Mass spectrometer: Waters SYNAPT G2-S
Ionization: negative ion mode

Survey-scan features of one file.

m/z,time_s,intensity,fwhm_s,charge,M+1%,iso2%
517.085,250,5.2e2,4,-,-,-
332.081,250,4.6e2,4,-,-,-
654.303,250,4.5e2,4,-,-,-
430.208,250,3.6e2,13,-,-,-
545.102,250,3.5e2,8,-,-,-
383.172,251,1.4e3,5,-,-,-
193.035,251,9.2e2,7,-,-,-
429.213,251,9.0e2,7,-,-,-
271.061,251,6.8e2,14,-,-,-
174.956,251,6.5e2,10,-,-,-
670.380,251,5.1e2,4,-,-,-
477.175,251,4.4e2,6,-,-,-
281.139,251,4.0e2,9,-,-,-
335.172,251,3.8e2,10,-,-,-
313.165,251,3.8e2,7,-,-,-
403.162,251,3.4e2,10,-,-,-
266.103,252,3.8e3,5,-,-,-
270.135,252,2.4e3,5,-,-,-
375.166,252,1.6e3,8,-,-,-
305.124,252,1.4e3,3,-,-,-
253.018,252,1.2e3,28,-,-,-
199.097,252,1.2e3,7,-,-,-
239.129,252,1.2e3,6,-,-,-
297.098,252,1.0e3,3,-,-,-
299.057,252,7.1e2,6,-,-,-
153.092,252,6.0e2,6,-,-,-
281.102,252,5.8e2,5,-,-,-
429.177,252,5.7e2,11,-,-,-
491.085,252,5.6e2,6,-,-,-
292.117,252,4.4e2,6,-,-,-
322.013,252,4.0e2,20,-,-,-
323.007,252,3.6e2,7,-,-,-
519.151,252,3.5e2,10,-,-,-
463.124,252,3.4e2,9,-,-,-
263.129,253,2.9e3,5,1,18,-
373.152,253,1.6e3,6,-,-,-
268.120,253,1.4e3,5,-,-,-
139.076,253,1.3e3,5,-,-,-
289.129,253,1.1e3,5,-,-,-
345.155,253,1.1e3,6,-,-,-
405.213,253,8.5e2,5,-,-,-
201.128,253,7.8e2,4,-,-,-
511.122,253,7.0e2,5,-,-,-
201.113,253,6.8e2,6,-,-,-
283.156,253,3.9e2,5,-,-,-
393.067,253,3.4e2,20,-,-,-
334.058,255,1.3e3,4,-,-,-
129.092,255,9.0e2,5,-,-,-
282.097,255,6.9e2,7,-,-,-
236.093,255,5.1e2,11,-,-,-
298.062,255,4.3e2,5,-,-,-
637.145,255,3.7e2,18,1,55,-
173.082,256,2.5e3,5,-,-,-
377.182,256,1.7e3,6,-,-,-
351.018,256,1.6e3,22,1,25,-
251.129,256,1.4e3,5,-,-,-
351.181,256,3.6e2,5,-,-,-
371.171,257,1.2e3,4,-,-,-
791.885,257,1.1e3,4,2,94,-
397.150,257,3.7e2,4,-,-,-
194.082,258,5.7e3,4,1,11,-
411.128,258,2.6e3,4,-,-,-
137.024,258,2.0e3,7,-,-,-
184.098,258,1.7e3,7,-,-,-
243.124,258,1.3e3,6,-,-,-
278.104,258,1.1e3,4,-,-,-
213.113,258,1.1e3,5,-,-,-
509.095,258,1.1e3,5,-,-,-
428.196,258,9.0e2,5,-,-,-
262.070,258,8.0e2,4,-,-,-
487.115,258,6.9e2,4,-,-,-
169.123,258,5.3e2,11,-,-,-
399.130,258,4.9e2,5,-,-,-
391.197,258,4.8e2,4,-,-,-
359.171,259,4.5e3,6,1,13,-
347.172,259,3.5e3,5,-,-,-
535.241,259,2.2e3,4,1,26,-
268.156,259,1.3e3,5,-,-,-
240.125,259,6.5e2,4,-,-,-
301.165,259,6.4e2,5,-,-,-
615.067,259,5.3e2,4,-,-,-
1161.190,259,4.7e2,6,-,-,-
1160.190,259,4.2e2,4,3,159,-
353.026,259,4.2e2,11,-,-,-
301.061,259,3.4e2,7,-,-,-
361.151,260,4.3e3,5,1,21,-
127.113,260,1.1e3,4,-,-,-
239.091,260,6.6e2,4,-,-,-
291.091,260,6.1e2,36,-,-,-
1161.524,260,4.1e2,4,-,-,-
315.182,260,4.0e2,29,-,-,-
289.166,260,3.8e2,8,-,-,-
374.155,260,3.8e2,4,-,-,-
579.115,260,3.5e2,22,-,-,-
771.383,261,4.6e3,4,1,50,-
505.138,261,3.9e3,5,1,23,-
453.175,261,3.0e3,5,-,-,-
153.092,261,2.5e3,6,-,-,-
793.366,261,1.9e3,3,-,-,-
215.129,261,1.6e3,4,-,-,-
